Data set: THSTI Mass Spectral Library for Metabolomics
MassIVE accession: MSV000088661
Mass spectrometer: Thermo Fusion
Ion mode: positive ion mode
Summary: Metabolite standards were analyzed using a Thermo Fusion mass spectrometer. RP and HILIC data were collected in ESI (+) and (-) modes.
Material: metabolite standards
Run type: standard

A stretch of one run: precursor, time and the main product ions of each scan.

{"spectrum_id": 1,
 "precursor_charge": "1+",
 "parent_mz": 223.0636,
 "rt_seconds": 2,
 "ions": [[62.4507, 170], [66.2014, 155], [76.1961, 169], [76.5697, 160], [82.4183, 204], [89.6716, 178], [128.7496, 233], [151.4886, 185], [173.5206, 867], [174.6195, 198], [209.0133, 999]]}

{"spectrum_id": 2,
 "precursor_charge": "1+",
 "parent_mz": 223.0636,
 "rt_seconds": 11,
 "ions": [[61.9745, 178], [69.0071, 196], [87.9476, 172], [89.9219, 185], [90.0928, 180], [116.1544, 170], [124.1027, 171], [188.1870, 206], [192.9649, 245], [206.2440, 205], [209.0135, 999]]}

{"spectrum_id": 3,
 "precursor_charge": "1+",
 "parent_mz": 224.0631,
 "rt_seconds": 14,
 "ions": [[51.3357, 120], [56.0968, 121], [57.3554, 142], [65.1196, 130], [71.2203, 133], [75.6665, 130], [82.2559, 119], [83.5322, 118], [116.1632, 131], [127.6411, 144], [155.9755, 148], [173.5173, 581], [173.5269, 999], [187.3956, 129], [203.7197, 131], [209.0136, 189], [221.5646, 128], [222.1765, 125]]}

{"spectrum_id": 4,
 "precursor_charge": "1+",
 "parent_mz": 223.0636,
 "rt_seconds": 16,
 "ions": [[50.0013, 228], [144.1361, 192], [146.0910, 199], [204.0435, 207], [209.0130, 999]]}

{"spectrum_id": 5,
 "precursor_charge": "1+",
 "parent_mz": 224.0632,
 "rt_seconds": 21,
 "ions": [[59.0295, 161], [64.3321, 160], [65.2011, 182], [66.1422, 153], [92.7072, 181], [108.8748, 199], [116.5800, 160], [161.7520, 205], [173.5184, 999], [173.5277, 629], [209.0133, 335]]}

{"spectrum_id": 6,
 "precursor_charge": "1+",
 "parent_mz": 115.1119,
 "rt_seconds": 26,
 "ions": [[51.0567, 39], [81.0009, 142], [90.9484, 136], [91.0582, 999], [93.0375, 60], [95.0164, 65], [96.9959, 82], [98.0246, 34], [108.9593, 47]]}

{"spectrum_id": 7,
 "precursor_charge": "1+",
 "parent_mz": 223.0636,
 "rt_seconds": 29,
 "ions": [[78.1133, 167], [84.9604, 904], [144.0840, 151], [148.8999, 177], [207.0339, 215], [209.0132, 999]]}

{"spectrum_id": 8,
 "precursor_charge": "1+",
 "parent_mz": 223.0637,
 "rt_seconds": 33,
 "ions": [[84.9604, 244], [165.8551, 218], [196.8164, 206], [209.0131, 999]]}

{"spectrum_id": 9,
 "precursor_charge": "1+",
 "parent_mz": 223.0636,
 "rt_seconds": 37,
 "ions": [[78.9461, 140], [90.9820, 144], [141.0484, 190], [209.0133, 999]]}

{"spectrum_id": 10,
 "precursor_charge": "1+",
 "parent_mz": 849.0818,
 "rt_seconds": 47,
 "ions": [[84.9402, 20], [122.0714, 999], [126.0377, 37], [224.0160, 35], [243.1354, 342], [303.9806, 353], [345.0803, 38], [372.9542, 21], [403.9694, 20], [425.0441, 280], [463.0004, 22]]}

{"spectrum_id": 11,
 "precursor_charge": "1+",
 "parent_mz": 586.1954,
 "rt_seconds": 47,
 "ions": [[89.9315, 50], [171.1407, 50], [198.1894, 43], [229.9267, 50], [243.9808, 51], [358.7187, 45], [362.0603, 51], [365.1057, 999], [422.0351, 56]]}

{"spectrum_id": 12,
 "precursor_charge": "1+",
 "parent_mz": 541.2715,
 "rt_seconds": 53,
 "ions": [[56.0670, 153], [65.8962, 185], [126.0561, 999], [131.8891, 164], [192.7901, 162], [204.0877, 327], [231.2515, 167], [232.9291, 194], [386.1757, 174], [486.0412, 197]]}

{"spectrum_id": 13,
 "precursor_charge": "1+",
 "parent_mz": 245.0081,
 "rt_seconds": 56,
 "ions": [[97.9922, 344], [116.0021, 999], [134.0135, 200], [141.9814, 329], [159.9919, 510], [178.0033, 88]]}

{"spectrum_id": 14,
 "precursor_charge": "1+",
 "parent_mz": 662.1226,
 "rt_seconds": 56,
 "ions": [[108.1308, 35], [115.9524, 29], [174.9699, 33], [186.9692, 244], [204.9802, 34], [216.9794, 298], [246.7568, 34], [277.0008, 999], [289.0021, 40], [307.0138, 178], [337.0219, 727], [338.0280, 42], [482.8623, 40], [523.0124, 30], [553.5295, 36]]}

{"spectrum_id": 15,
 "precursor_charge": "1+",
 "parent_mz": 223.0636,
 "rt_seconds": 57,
 "ions": [[76.0031, 217], [94.0038, 202], [167.9056, 193], [207.0344, 231], [209.0134, 999]]}

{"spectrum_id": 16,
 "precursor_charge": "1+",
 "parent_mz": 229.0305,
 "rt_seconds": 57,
 "ions": [[71.8777, 153], [100.0250, 295], [118.0359, 999], [129.0820, 197], [136.0464, 228], [141.0521, 768], [159.0626, 632], [161.9769, 166]]}

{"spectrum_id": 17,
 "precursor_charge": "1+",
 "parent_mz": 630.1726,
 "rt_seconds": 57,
 "ions": [[77.0054, 110], [86.9641, 99], [93.0546, 109], [95.9145, 112], [156.9993, 96], [192.9986, 94], [219.1852, 102], [245.0506, 999], [305.0741, 474], [336.0003, 96], [347.0849, 387], [408.2677, 111], [542.5924, 107]]}

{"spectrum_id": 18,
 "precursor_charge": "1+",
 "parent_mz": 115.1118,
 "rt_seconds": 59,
 "ions": [[81.0010, 207], [90.9483, 100], [91.0582, 999], [92.0616, 65], [95.0166, 78], [96.9959, 116]]}

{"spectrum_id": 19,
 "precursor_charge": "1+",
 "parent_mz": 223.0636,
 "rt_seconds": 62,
 "ions": [[55.0375, 156], [64.0328, 155], [82.0478, 182], [126.1231, 150], [170.9440, 159], [209.0131, 999], [214.8238, 168], [216.7875, 166]]}

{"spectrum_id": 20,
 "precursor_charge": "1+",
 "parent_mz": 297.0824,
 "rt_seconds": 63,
 "ions": [[83.0901, 57], [93.9421, 54], [97.8618, 72], [166.2008, 73], [232.8354, 62], [247.1163, 68], [265.0214, 78], [267.0012, 401], [283.0305, 999]]}

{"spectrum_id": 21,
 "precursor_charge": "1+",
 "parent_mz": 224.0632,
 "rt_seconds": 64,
 "ions": [[57.0422, 814], [91.0579, 848], [126.0382, 932], [131.1205, 889], [160.0744, 999], [166.0296, 892], [194.0971, 852]]}

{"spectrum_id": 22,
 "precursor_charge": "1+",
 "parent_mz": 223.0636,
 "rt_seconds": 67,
 "ions": [[109.8684, 235], [144.8604, 264], [162.8279, 251], [209.0132, 999]]}

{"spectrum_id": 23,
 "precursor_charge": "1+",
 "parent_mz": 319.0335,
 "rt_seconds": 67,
 "ions": [[83.0776, 73], [101.9643, 79], [132.9706, 999], [143.9754, 107], [144.9701, 74], [150.9813, 380], [159.9941, 278], [161.9858, 102], [186.9814, 410], [198.9816, 326], [203.9845, 103], [203.9970, 86], [204.9907, 778], [221.9954, 103], [229.9638, 138], [240.9918, 131], [259.0030, 354], [284.9825, 79]]}

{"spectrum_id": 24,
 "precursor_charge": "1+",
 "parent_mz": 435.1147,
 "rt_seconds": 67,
 "ions": [[119.1545, 28], [171.0080, 378], [178.2257, 27], [189.0183, 999], [207.0290, 210], [228.1414, 30], [231.0417, 27], [260.0556, 202], [286.0370, 115], [303.0635, 131], [311.8240, 30], [373.0617, 25], [386.0306, 25], [405.9465, 26], [413.1033, 28]]}

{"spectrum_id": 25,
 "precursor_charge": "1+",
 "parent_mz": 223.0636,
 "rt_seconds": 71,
 "ions": [[50.7285, 194], [52.6059, 186], [63.9967, 181], [64.5768, 201], [64.6589, 200], [66.6258, 173], [73.4954, 175], [84.8328, 190], [97.4124, 183], [130.1602, 195], [163.7779, 182], [173.5260, 796], [209.0131, 999]]}

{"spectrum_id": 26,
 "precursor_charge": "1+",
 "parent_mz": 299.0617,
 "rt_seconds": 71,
 "ions": [[126.0380, 224], [130.9396, 999], [283.0328, 264], [285.0314, 278], [299.0635, 496]]}

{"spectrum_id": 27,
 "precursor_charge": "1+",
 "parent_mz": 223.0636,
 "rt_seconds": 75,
 "ions": [[50.9445, 230], [74.0809, 210], [160.9539, 261], [162.8255, 293], [167.9157, 275], [209.0135, 999]]}

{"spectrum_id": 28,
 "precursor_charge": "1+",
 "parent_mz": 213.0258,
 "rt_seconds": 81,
 "ions": [[56.9184, 62], [71.9533, 49], [81.0452, 120], [87.9463, 48], [99.0269, 109], [122.0722, 832], [123.0800, 62], [126.0374, 999]]}

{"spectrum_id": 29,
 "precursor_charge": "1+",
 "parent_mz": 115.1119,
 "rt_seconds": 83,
 "ions": [[79.9614, 43], [81.0009, 79], [90.9485, 192], [91.0576, 999], [92.0576, 45], [93.0373, 50], [95.0165, 146], [96.9957, 151]]}

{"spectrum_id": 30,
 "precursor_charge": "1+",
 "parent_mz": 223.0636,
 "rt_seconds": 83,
 "ions": [[62.0126, 573], [127.9047, 667], [145.8913, 578], [160.8161, 601], [192.9649, 673], [209.0129, 999]]}

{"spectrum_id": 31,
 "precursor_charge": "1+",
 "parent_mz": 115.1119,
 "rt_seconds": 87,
 "ions": [[58.9412, 36], [62.0774, 35], [68.9320, 41], [77.9469, 36], [81.0008, 59], [90.9483, 142], [91.0576, 999], [92.0578, 66], [95.0167, 153], [96.9960, 181], [105.0740, 41], [108.9590, 47], [109.0276, 35], [111.9138, 37]]}

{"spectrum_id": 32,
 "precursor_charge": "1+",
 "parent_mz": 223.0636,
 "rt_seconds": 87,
 "ions": [[52.0621, 197], [59.0806, 237], [70.8849, 230], [88.0498, 207], [91.0580, 464], [126.1278, 225], [132.9590, 212], [141.0921, 201], [160.0084, 236], [209.0132, 999]]}

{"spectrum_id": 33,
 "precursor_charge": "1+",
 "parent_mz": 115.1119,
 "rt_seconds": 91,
 "ions": [[50.9462, 34], [81.0007, 127], [90.9485, 163], [91.0576, 999], [93.0373, 54], [95.0164, 77], [96.9957, 131], [100.9282, 40], [102.0382, 37], [108.1320, 34], [108.9591, 65]]}

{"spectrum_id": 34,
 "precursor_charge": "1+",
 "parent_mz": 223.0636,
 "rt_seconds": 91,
 "ions": [[71.0835, 213], [147.0520, 230], [164.0916, 227], [209.0134, 999]]}

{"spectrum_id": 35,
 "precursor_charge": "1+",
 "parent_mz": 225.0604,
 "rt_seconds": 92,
 "ions": [[51.0055, 999], [78.0965, 881], [112.8533, 934], [219.1103, 926]]}

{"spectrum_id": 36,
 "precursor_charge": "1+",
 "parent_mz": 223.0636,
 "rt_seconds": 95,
 "ions": [[51.3003, 206], [56.7407, 188], [80.2277, 202], [81.6850, 175], [86.8659, 171], [106.7814, 168], [117.7857, 235], [128.3603, 222], [173.5205, 856], [183.8991, 212], [203.7256, 188], [209.0134, 999]]}

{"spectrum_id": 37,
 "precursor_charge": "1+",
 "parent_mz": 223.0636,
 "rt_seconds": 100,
 "ions": [[89.8852, 150], [101.9418, 152], [114.8993, 144], [207.0338, 160], [209.0131, 999]]}

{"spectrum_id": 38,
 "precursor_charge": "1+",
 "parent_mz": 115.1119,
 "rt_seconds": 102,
 "ions": [[59.0127, 41], [81.0008, 66], [86.8634, 34], [90.9485, 144], [91.0576, 999], [91.9362, 34], [95.0167, 164], [96.9959, 84]]}

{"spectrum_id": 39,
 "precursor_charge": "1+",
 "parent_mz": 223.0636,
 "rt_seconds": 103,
 "ions": [[69.0319, 158], [69.8822, 153], [70.0254, 152], [71.9078, 167], [87.0104, 153], [209.0133, 999]]}

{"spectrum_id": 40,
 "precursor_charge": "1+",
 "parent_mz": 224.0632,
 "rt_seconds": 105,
 "ions": [[52.2173, 194], [52.8821, 213], [58.4105, 209], [68.6081, 176], [76.6161, 202], [77.5515, 224], [103.2616, 209], [124.0745, 187], [131.6765, 188], [173.5263, 999], [209.0127, 414], [210.0134, 291], [219.5083, 209]]}

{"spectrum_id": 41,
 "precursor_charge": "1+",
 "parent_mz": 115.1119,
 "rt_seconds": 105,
 "ions": [[81.0008, 71], [84.1212, 36], [90.9485, 177], [91.0576, 999], [92.0578, 51], [93.0373, 47], [95.0164, 79], [96.9957, 123], [108.9589, 61]]}

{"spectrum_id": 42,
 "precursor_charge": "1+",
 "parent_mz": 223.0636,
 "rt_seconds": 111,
 "ions": [[91.0580, 216], [169.9341, 261], [199.1544, 189], [209.0134, 999], [211.1308, 190], [213.0092, 184]]}

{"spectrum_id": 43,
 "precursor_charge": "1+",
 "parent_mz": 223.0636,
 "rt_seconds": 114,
 "ions": [[58.9303, 126], [64.0597, 120], [80.0621, 129], [83.0873, 124], [209.0122, 999]]}

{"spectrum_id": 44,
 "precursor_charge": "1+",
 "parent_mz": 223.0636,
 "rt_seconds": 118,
 "ions": [[73.9951, 149], [91.0581, 190], [110.0076, 146], [188.7832, 152], [209.0132, 999]]}

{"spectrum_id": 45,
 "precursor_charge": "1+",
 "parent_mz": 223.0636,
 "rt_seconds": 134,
 "ions": [[50.4347, 55], [50.6591, 57], [54.4938, 50], [55.0905, 52], [75.1971, 54], [78.1302, 55], [80.4511, 54], [91.0581, 76], [100.5412, 53], [160.3715, 59], [173.5232, 999], [173.6186, 69], [189.3492, 63], [209.5666, 54]]}

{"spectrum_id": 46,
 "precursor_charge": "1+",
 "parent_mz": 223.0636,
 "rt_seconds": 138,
 "ions": [[50.0626, 485], [66.9861, 527], [91.0583, 999], [96.9847, 564], [136.9643, 476], [152.1756, 528], [178.2292, 516]]}

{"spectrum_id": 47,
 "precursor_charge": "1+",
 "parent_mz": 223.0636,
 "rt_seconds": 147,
 "ions": [[140.8245, 186], [144.9117, 171], [198.9904, 160], [209.0131, 999]]}

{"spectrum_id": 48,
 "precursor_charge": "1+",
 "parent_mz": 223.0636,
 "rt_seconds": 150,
 "ions": [[50.1281, 163], [50.4980, 146], [68.6417, 164], [70.7490, 157], [91.0581, 206], [92.5375, 189], [101.2111, 190], [103.7726, 171], [117.7294, 180], [131.0615, 161], [138.6458, 167], [173.5211, 700], [198.3438, 206], [209.0133, 999]]}

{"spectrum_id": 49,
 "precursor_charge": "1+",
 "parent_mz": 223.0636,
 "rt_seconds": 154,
 "ions": [[50.9343, 146], [78.9743, 141], [158.1293, 172], [209.0131, 999]]}

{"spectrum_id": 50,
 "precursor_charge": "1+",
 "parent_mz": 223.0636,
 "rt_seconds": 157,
 "ions": [[54.6503, 55], [55.3656, 53], [61.6321, 59], [77.2270, 54], [77.5411, 56], [99.7612, 52], [99.9602, 57], [116.2790, 58], [121.2565, 51], [138.6511, 57], [173.5222, 999], [207.0338, 58], [209.0128, 200], [215.3472, 58]]}

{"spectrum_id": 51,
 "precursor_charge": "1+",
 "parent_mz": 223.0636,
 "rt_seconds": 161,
 "ions": [[85.9433, 226], [89.1271, 189], [149.0248, 231], [196.9110, 237], [209.0132, 999]]}

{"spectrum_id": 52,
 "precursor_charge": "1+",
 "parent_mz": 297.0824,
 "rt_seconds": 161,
 "ions": [[85.9764, 56], [91.0580, 80], [266.9994, 451], [283.0305, 999], [291.1477, 60]]}

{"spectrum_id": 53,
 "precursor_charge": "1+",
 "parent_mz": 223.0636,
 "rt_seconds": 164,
 "ions": [[50.9112, 177], [74.9287, 188], [77.9499, 150], [78.9332, 169], [87.9909, 154], [91.0579, 194], [155.9754, 174], [209.0134, 999]]}

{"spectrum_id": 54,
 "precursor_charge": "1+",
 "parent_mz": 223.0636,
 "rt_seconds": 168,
 "ions": [[50.3722, 154], [50.5566, 181], [60.6205, 161], [61.7987, 181], [70.4757, 168], [87.4538, 180], [91.0581, 196], [115.9022, 179], [139.5140, 192], [173.5220, 999], [209.0135, 742]]}

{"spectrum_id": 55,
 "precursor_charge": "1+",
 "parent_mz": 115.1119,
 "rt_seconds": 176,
 "ions": [[76.8980, 37], [81.0007, 114], [90.9485, 225], [91.0576, 999], [92.0578, 59], [93.0373, 43], [95.0167, 145], [96.9960, 198]]}

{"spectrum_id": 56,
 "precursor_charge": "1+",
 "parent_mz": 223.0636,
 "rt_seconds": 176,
 "ions": [[52.9903, 119], [56.9143, 153], [74.9318, 125], [77.0314, 134], [103.0743, 124], [103.1200, 130], [192.0284, 140], [207.0323, 134], [209.0114, 999]]}

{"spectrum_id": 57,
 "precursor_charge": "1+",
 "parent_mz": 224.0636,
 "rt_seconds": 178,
 "ions": [[105.0076, 320], [112.9783, 251], [119.1088, 264], [209.0126, 999]]}

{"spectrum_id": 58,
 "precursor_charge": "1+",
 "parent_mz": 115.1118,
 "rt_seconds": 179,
 "ions": [[72.0500, 32], [81.0007, 108], [86.8886, 30], [90.9456, 30], [90.9485, 190], [91.0576, 999], [93.0373, 55], [95.0167, 179], [96.9960, 229], [108.9594, 44]]}

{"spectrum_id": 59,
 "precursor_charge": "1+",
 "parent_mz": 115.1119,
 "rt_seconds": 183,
 "ions": [[51.9128, 32], [81.0009, 72], [90.9484, 178], [91.0581, 999], [92.0576, 38], [95.0164, 66], [96.9960, 131], [108.9588, 53]]}

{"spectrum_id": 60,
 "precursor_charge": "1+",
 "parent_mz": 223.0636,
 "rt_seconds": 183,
 "ions": [[126.9400, 246], [164.0597, 241], [209.0131, 999], [210.1474, 243]]}

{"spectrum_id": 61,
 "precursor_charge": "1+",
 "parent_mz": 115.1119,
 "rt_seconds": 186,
 "ions": [[74.0311, 35], [75.9069, 36], [81.0008, 67], [90.9457, 38], [90.9485, 237], [91.0576, 999], [92.0578, 70], [92.9206, 34], [95.0166, 66], [95.0568, 32], [96.9959, 236], [108.9590, 61]]}

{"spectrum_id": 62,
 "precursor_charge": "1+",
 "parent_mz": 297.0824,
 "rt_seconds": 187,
 "ions": [[62.0256, 60], [67.8935, 53], [91.0579, 70], [161.8401, 69], [172.8013, 67], [225.0444, 110], [265.0208, 79], [266.9996, 446], [283.0306, 999], [284.0325, 82]]}

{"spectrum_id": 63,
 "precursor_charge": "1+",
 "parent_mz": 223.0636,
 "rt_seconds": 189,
 "ions": [[57.0456, 120], [65.0575, 129], [71.9503, 128], [91.0580, 162], [209.0117, 999]]}

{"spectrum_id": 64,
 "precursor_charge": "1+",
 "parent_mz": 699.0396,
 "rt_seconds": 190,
 "ions": [[81.0342, 747], [115.0550, 27], [133.0655, 33], [160.0520, 155], [161.0599, 999], [162.0639, 37], [268.8917, 32], [269.1974, 22], [278.9479, 46], [296.1737, 21], [296.9597, 98], [334.2297, 26], [376.9861, 37], [394.9976, 25]]}

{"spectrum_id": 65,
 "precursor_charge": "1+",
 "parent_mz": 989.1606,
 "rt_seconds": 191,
 "ions": [[62.0629, 20], [62.9546, 20], [81.0341, 105], [140.8406, 20], [161.0607, 86], [189.9908, 21], [200.9924, 529], [219.0032, 350], [312.1497, 23], [345.0461, 999], [346.0516, 30], [363.0438, 22], [377.2083, 23], [443.0129, 25], [669.0781, 22], [670.1510, 23]]}

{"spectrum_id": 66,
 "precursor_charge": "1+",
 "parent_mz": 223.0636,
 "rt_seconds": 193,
 "ions": [[124.0554, 163], [209.0133, 999], [212.0767, 164], [215.2062, 147]]}

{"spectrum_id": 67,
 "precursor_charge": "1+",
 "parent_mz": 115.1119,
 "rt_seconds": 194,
 "ions": [[81.0009, 61], [90.9483, 159], [91.0576, 999], [92.0578, 56], [92.0615, 48], [95.0166, 127], [96.9960, 164], [97.0945, 44]]}

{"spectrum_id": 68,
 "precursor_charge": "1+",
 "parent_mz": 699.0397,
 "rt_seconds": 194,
 "ions": [[81.0342, 965], [133.0659, 39], [160.0532, 123], [161.0600, 999], [217.7849, 33], [268.8926, 45], [268.9256, 31], [285.0483, 29], [296.9603, 129], [376.9855, 67], [382.1547, 31], [385.0392, 39], [392.3055, 29], [443.0793, 34], [466.8990, 34], [500.6680, 31], [510.8764, 32], [568.4532, 30]]}

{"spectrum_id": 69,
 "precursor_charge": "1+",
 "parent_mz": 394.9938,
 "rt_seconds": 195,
 "ions": [[62.0165, 132], [81.0342, 999], [94.9460, 131], [130.9779, 136], [132.0840, 161], [270.0913, 135], [307.3047, 155], [376.2860, 168]]}

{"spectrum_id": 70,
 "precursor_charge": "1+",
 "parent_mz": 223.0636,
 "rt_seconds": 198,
 "ions": [[61.0361, 189], [74.9579, 136], [77.9829, 152], [82.8795, 154], [208.2237, 157], [209.0135, 999]]}

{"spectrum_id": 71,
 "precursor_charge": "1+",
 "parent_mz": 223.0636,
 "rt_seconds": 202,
 "ions": [[106.0825, 165], [118.0017, 152], [126.0744, 160], [209.0136, 999]]}

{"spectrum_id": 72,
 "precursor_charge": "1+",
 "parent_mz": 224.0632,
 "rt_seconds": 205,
 "ions": [[52.8836, 38], [65.2966, 40], [81.4770, 35], [86.7344, 39], [112.6908, 37], [114.5933, 35], [149.9796, 46], [173.5246, 999], [183.4102, 47], [196.0921, 42], [209.0133, 60]]}

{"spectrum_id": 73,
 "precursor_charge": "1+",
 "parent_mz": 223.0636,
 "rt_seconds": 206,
 "ions": [[53.0841, 164], [54.8602, 158], [64.2940, 153], [77.2518, 150], [132.4945, 137], [132.7059, 153], [133.8268, 166], [173.5197, 771], [209.0134, 999]]}

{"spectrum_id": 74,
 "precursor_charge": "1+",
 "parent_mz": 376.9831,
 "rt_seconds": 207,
 "ions": [[81.0343, 999], [140.9335, 124], [141.9929, 121], [262.0393, 110]]}
